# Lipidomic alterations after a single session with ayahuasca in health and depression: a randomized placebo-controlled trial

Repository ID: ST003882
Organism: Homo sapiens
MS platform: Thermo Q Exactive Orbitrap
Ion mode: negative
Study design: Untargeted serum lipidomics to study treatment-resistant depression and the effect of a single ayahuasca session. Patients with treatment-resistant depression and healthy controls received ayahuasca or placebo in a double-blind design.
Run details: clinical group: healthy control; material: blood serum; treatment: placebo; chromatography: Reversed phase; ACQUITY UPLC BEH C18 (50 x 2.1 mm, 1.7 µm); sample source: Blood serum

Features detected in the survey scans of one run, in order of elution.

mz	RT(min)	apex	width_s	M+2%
298.2471	9.91	1.2e5	7	-
826.5609	9.92	3.4e5	11	-
300.2627	9.92	1.5e5	42	-
353.9293	9.92	1.1e5	6	-
148.9702	9.92	9.2e4	8	-
562.2892	9.93	1.9e5	55	-
461.2404	9.93	1.1e5	6	-
361.0122	9.93	1.1e5	7	-
723.2864	9.93	9.7e4	4	-
393.1710	9.93	9.7e4	14	-
346.8786	9.95	1.5e5	11	-
279.0393	9.95	1.0e5	4	-
313.2384	9.95	8.5e4	7	-
843.5856	9.96	2.5e5	13	-
257.1397	9.96	1.9e5	39	-
998.5657	9.96	1.8e5	20	-
268.9015	9.96	1.8e5	29	-
328.9590	9.96	1.7e5	35	-
178.1237	9.96	1.5e5	7	-
125.0972	9.96	1.5e5	28	-
343.1765	9.96	1.2e5	10	-
313.1293	9.96	1.1e5	5	-
653.5842	9.97	2.3e5	5	-
467.2864	9.97	2.2e5	19	-
371.1709	9.97	1.4e5	7	-
661.3477	9.97	1.3e5	10	-
271.2282	9.97	1.2e5	8	-
112.9823	9.97	1.1e5	8	-
282.2523	9.97	1.0e5	6	-
213.0155	9.98	1.5e5	22	-
817.5345	9.98	1.4e5	11	-
200.1738	9.98	1.4e5	15	-
472.9171	9.98	1.3e5	5	-
241.1810	9.98	1.2e5	7	-
113.0609	10.00	1.4e5	7	-
171.0200	10.00	1.2e5	10	-
922.5799	10.01	4.2e5	36	-
149.0094	10.01	1.2e5	5	-
463.3282	10.01	1.2e5	6	-
345.2283	10.01	9.8e4	9	-
666.3184	10.02	2.5e5	7	-
816.5317	10.02	2.1e5	24	-
299.1863	10.02	1.4e5	5	-
359.2078	10.02	1.2e5	18	-
778.5880	10.03	2.1e5	5	-
742.3370	10.03	1.6e5	15	-
269.0134	10.03	1.3e5	13	-
183.0330	10.04	1.9e5	24	-
301.0778	10.04	1.9e5	29	-
267.2328	10.04	1.3e5	7	-
818.5339	10.04	9.5e4	6	-
228.2050	10.06	1.9e5	63	-
473.2820	10.06	1.4e5	7	-
126.9051	10.06	1.3e5	9	-
407.2830	10.07	1.7e5	6	-
417.2500	10.07	1.2e5	7	-
169.0172	10.07	1.2e5	4	-
648.3255	10.08	2.5e5	6	-
313.0788	10.09	1.7e5	4	-
512.3289	10.09	1.7e5	17	-
520.2420	10.09	1.7e5	17	-
168.0302	10.09	1.6e5	50	-
243.1599	10.09	1.2e5	4	-
621.3006	10.10	3.4e5	25	-
243.1237	10.10	2.4e5	27	-
603.3067	10.10	2.2e5	9	-
879.2805	10.10	1.8e5	8	-
819.3130	10.10	1.8e5	17	-
641.2622	10.12	4.0e5	6	-
437.0256	10.12	3.1e5	31	-
681.3018	10.12	2.6e5	6	-
369.3013	10.12	2.3e5	9	-
375.1662	10.12	2.0e5	28	-
331.1765	10.12	1.9e5	12	-
677.2908	10.12	1.7e5	12	-
341.1964	10.12	1.6e5	13	-
357.1919	10.13	2.0e5	16	-
227.1654	10.13	1.8e5	90	-
302.9991	10.13	1.6e5	13	-
562.3286	10.13	1.5e5	6	-
355.0107	10.14	3.8e5	55	-
409.4052	10.14	3.5e5	12	-
319.0338	10.14	3.4e5	10	-
761.5975	10.14	2.8e5	16	-
276.9316	10.14	2.0e5	20	-
345.2282	10.14	1.9e5	5	-
389.1822	10.14	1.9e5	13	-
617.2681	10.14	1.8e5	9	-
257.1032	10.14	1.7e5	16	-
646.3301	10.14	1.6e5	12	-
521.2797	10.14	1.5e5	11	-
371.2077	10.14	1.4e5	4	-
375.2026	10.14	1.4e5	11	-
224.9930	10.14	1.4e5	6	-
403.2338	10.14	1.3e5	10	-
510.9185	10.14	1.1e5	7	-
318.0363	10.15	4.8e5	12	-
828.2828	10.15	3.6e5	7	-
537.3128	10.15	3.3e5	25	-
431.2284	10.15	2.6e5	7	-
